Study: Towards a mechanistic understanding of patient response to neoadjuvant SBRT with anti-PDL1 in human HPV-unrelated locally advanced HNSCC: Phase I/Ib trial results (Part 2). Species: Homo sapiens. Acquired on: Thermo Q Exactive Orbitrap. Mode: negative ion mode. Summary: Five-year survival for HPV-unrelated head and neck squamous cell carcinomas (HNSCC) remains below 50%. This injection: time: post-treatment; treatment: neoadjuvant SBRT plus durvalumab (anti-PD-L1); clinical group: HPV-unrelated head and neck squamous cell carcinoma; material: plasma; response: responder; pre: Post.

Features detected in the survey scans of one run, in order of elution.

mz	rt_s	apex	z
96.008	103	6.1e4	-
176.959	103	2.4e4	-
246.886	103	2.0e4	-
91.930	103	1.7e4	-
96.055	103	1.3e4	-
191.945	103	1.2e4	-
135.944	103	1.2e4	-
175.950	103	1.0e4	-
138.018	103	9.7e3	-
130.965	103	9.4e3	-
126.030	103	2.4e4	-
166.061	103	2.2e4	-
263.104	104	1.4e5	-
173.081	104	6.8e4	-
131.070	104	5.2e4	-
164.071	104	4.3e4	-
259.155	104	1.9e5	-
246.075	104	1.9e5	-
143.070	104	1.9e5	-
189.112	104	1.9e5	-
270.135	104	1.8e5	-
275.150	104	1.8e5	-
201.112	104	1.7e5	-
101.059	104	1.7e5	-
247.119	104	1.5e5	-
103.074	104	1.5e5	-
287.150	104	1.5e5	-
231.415	104	1.3e5	-
733.332	104	1.3e5	-
345.156	104	1.2e5	-
200.128	104	1.1e5	-
137.023	104	1.1e5	-
389.181	104	1.1e5	-
82.040	104	1.0e5	-
253.107	104	1.0e5	-
114.933	104	9.9e4	-
71.047	104	8.9e4	-
174.055	104	8.6e4	-
241.107	104	7.9e4	-
297.134	104	7.6e4	-
329.161	104	7.6e4	-
155.070	104	7.4e4	-
137.034	104	7.4e4	-
204.066	104	7.0e4	-
285.134	104	7.0e4	-
129.029	104	6.4e4	-
100.039	104	5.9e4	-
135.044	104	5.8e4	-
197.118	104	5.7e4	-
175.096	104	5.3e4	-
259.119	104	5.1e4	-
91.002	104	4.9e4	-
97.028	104	4.7e4	-
123.019	104	4.5e4	-
271.119	104	4.5e4	-
139.050	104	4.3e4	-
122.023	104	4.3e4	-
156.065	104	4.2e4	-
135.055	104	4.0e4	-
135.970	104	3.9e4	-
119.024	104	3.8e4	-
175.061	104	3.6e4	-
92.973	104	3.5e4	-
111.055	104	3.3e4	-
104.017	104	3.3e4	-
313.166	104	3.3e4	-
152.045	104	3.3e4	-
183.065	104	3.2e4	-
79.029	104	2.9e4	-
146.035	104	2.2e4	-
188.951	104	2.1e5	-
539.249	104	1.8e5	-
262.620	104	1.8e5	-
190.948	104	1.6e5	-
224.564	104	1.6e5	-
361.223	104	1.4e5	-
227.129	104	1.3e5	-
211.097	104	1.3e5	-
225.114	104	1.2e5	-
153.018	104	1.2e5	-
313.127	104	1.1e5	-
299.150	104	1.0e5	-
277.129	104	9.6e4	-
310.658	104	9.0e4	-
183.102	104	8.9e4	-
225.076	104	6.4e4	-
395.147	104	5.7e4	-
181.086	104	5.7e4	-
146.071	104	4.5e4	-
193.050	104	4.0e4	-
294.812	104	3.7e4	-
139.075	104	2.9e4	-
213.113	105	2.1e5	-
303.145	105	1.6e5	-
145.086	105	1.3e5	-
199.097	105	1.1e5	-
197.081	105	9.4e4	-
223.097	105	9.1e4	-
153.091	105	8.6e4	-
302.660	105	8.6e4	-
624.339	105	7.9e4	-
258.171	105	7.5e4	-
583.255	105	7.3e4	-
230.997	105	7.0e4	-
105.044	105	6.7e4	-
357.141	105	6.4e4	-
315.085	105	6.2e4	-
150.066	105	5.6e4	-
217.144	105	5.2e4	-
301.165	105	5.0e4	-
164.045	105	4.9e4	-
207.066	105	4.7e4	-
317.160	105	4.6e4	-
151.050	105	4.3e4	-
133.039	105	3.8e4	-
273.134	105	3.7e4	-
112.039	105	3.5e4	-
155.107	105	3.1e4	-
188.006	105	1.6e5	-
79.955	105	1.6e5	-
157.122	105	1.6e5	-
185.081	105	1.5e5	-
107.043	105	1.1e5	-
245.139	105	1.1e5	-
385.169	105	1.0e5	-
143.107	105	9.7e4	-
168.102	105	9.5e4	-
271.155	105	9.4e4	-
241.144	105	6.2e4	-
71.012	105	5.2e4	-
283.119	105	4.6e4	-
227.092	105	3.8e4	-
125.096	105	3.3e4	-
162.019	105	2.3e4	-
195.102	105	2.1e5	-
192.082	105	1.2e5	-
281.123	105	1.1e5	-
512.268	106	1.3e5	-
384.250	106	1.0e5	-
331.176	106	5.9e4	-
149.060	106	5.9e4	-
497.334	106	7.9e4	-
148.039	106	4.5e4	-
117.927	106	1.7e5	-
245.049	106	1.6e5	-
328.162	106	1.4e5	-
613.359	106	9.9e4	-
367.098	106	8.5e4	-
567.317	106	7.9e4	-
172.105	106	7.9e4	-
118.926	106	7.1e4	-
343.995	106	5.1e4	-
199.090	106	4.5e4	-
371.041	106	3.9e4	-
241.057	106	3.0e4	-
92.927	106	2.6e4	-
99.007	106	2.3e4	-
101.932	106	2.2e4	-
116.034	106	2.2e4	-
136.039	106	2.0e4	-
275.131	107	1.7e5	-
160.934	107	1.6e5	-
413.200	107	1.6e5	-
193.089	107	1.5e5	-
514.283	107	1.3e5	-
627.374	107	1.2e5	-
84.052	107	1.2e5	-
231.416	107	1.2e5	-
196.842	107	8.2e4	-
276.054	107	8.0e4	-
73.028	107	7.4e4	-
321.147	107	7.3e4	-
325.166	107	6.6e4	-
116.024	107	5.2e4	-
553.224	107	4.8e4	-
316.101	107	4.7e4	-
127.014	107	2.9e4	-
93.000	107	2.9e4	-
119.060	107	2.9e4	-
539.175	107	2.8e4	-
160.910	107	2.6e4	-
78.917	107	1.7e4	-
537.178	107	1.3e5	-
295.957	107	1.0e5	-
549.186	107	1.0e5	-
123.055	107	1.0e5	-
213.021	107	9.1e4	-
345.104	107	8.9e4	-
539.249	107	8.1e4	-
561.222	107	6.7e4	-
195.066	107	4.9e4	-
327.111	107	4.1e4	-
110.023	107	2.7e4	-
144.922	107	1.1e5	-
315.076	107	1.0e5	-
429.069	107	9.6e4	-
443.155	107	9.5e4	-
351.053	107	9.2e4	-
318.929	107	5.2e4	-
179.070	107	4.9e4	-
